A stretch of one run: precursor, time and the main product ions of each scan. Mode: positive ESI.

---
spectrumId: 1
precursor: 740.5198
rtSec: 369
msms:
  184.0725: 24
  599.4991: 73
  706.5336: 80
  740.5276: 100

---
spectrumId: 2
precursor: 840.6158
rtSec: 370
msms:
  184.0719: 15
  599.4982: 25
  706.5322: 5
  740.5271: 36
  782.5637: 100
  840.6131: 24

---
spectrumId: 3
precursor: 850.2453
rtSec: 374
msms:
  184.0725: 10
  297.0799: 2
  299.0612: 5
  355.0680: 19
  359.0266: 4
  371.0994: 16
  429.0854: 8
  445.1182: 10
  503.1052: 3
  732.5488: 7
  794.5646: 100
  815.2090: 7
  850.2452: 57

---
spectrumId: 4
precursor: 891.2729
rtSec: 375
msms:
  59.0625: 8
  285.0083: 3
  299.0604: 8
  355.0684: 28
  359.0259: 8
  371.1000: 23
  373.0779: 5
  429.0860: 10
  445.1174: 15
  503.1040: 4
  519.1362: 3
  732.5527: 5
  794.5632: 50
  815.2058: 12
  833.5798: 5
  850.2430: 100
  850.5923: 10
  891.2704: 44

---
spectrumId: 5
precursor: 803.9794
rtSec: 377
msms:
  184.0723: 37
  185.0753: 2
  579.5321: 5
  580.5339: 7
  581.5377: 39
  621.4802: 7
  745.4727: 7
  753.5526: 2
  770.5651: 100
  782.5638: 23
  783.5671: 24
  784.5715: 7

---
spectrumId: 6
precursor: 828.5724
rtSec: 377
msms:
  146.9804: 4
  184.0724: 18
  581.5366: 8
  621.4819: 13
  623.4979: 9
  645.4812: 89
  745.4725: 11
  769.4730: 100
  770.5634: 41
  782.5642: 29
  783.5657: 35
  784.5694: 10
  803.5928: 23
  804.5453: 68
  806.5610: 35
  807.5657: 41
  808.5712: 15

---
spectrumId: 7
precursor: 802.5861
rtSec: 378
msms:
  184.0729: 54
  696.4670: 3
  755.5363: 8
  755.6012: 100
  782.5627: 13
  802.5916: 48

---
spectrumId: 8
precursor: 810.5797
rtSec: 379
msms:
  184.0730: 23
  185.0757: 5
  186.0771: 2
  808.5669: 1
  810.5873: 100

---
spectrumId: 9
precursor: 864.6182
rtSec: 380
msms:
  184.0730: 10
  185.0755: 2
  806.5662: 7
  809.5836: 13
  810.5869: 100

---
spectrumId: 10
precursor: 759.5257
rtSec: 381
msms:
  86.0978: 3
  125.0000: 7
  184.0730: 100
  184.8504: 3
  184.8633: 3
  184.9601: 6
  185.0752: 31
  496.3370: 2
  497.3412: 3
  757.1393: 16

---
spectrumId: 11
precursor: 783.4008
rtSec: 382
msms:
  124.9999: 4
  184.0729: 100
  184.9601: 3
  185.0754: 25
  781.0615: 10

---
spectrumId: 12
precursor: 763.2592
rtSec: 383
msms:
  184.0721: 20
  185.0757: 7
  186.0770: 9
  187.0792: 2
  263.2368: 3
  306.2822: 2
  575.4995: 100
  716.5178: 57
  717.5671: 2

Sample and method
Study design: Human plasma lipidomics after dietary interventions: a saturated versus monounsaturated fat diet for 4 weeks, or overfeeding for 2 weeks. Runs are mostly individual plasma samples plus reference pooled samples.
Run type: pooled QC
Title: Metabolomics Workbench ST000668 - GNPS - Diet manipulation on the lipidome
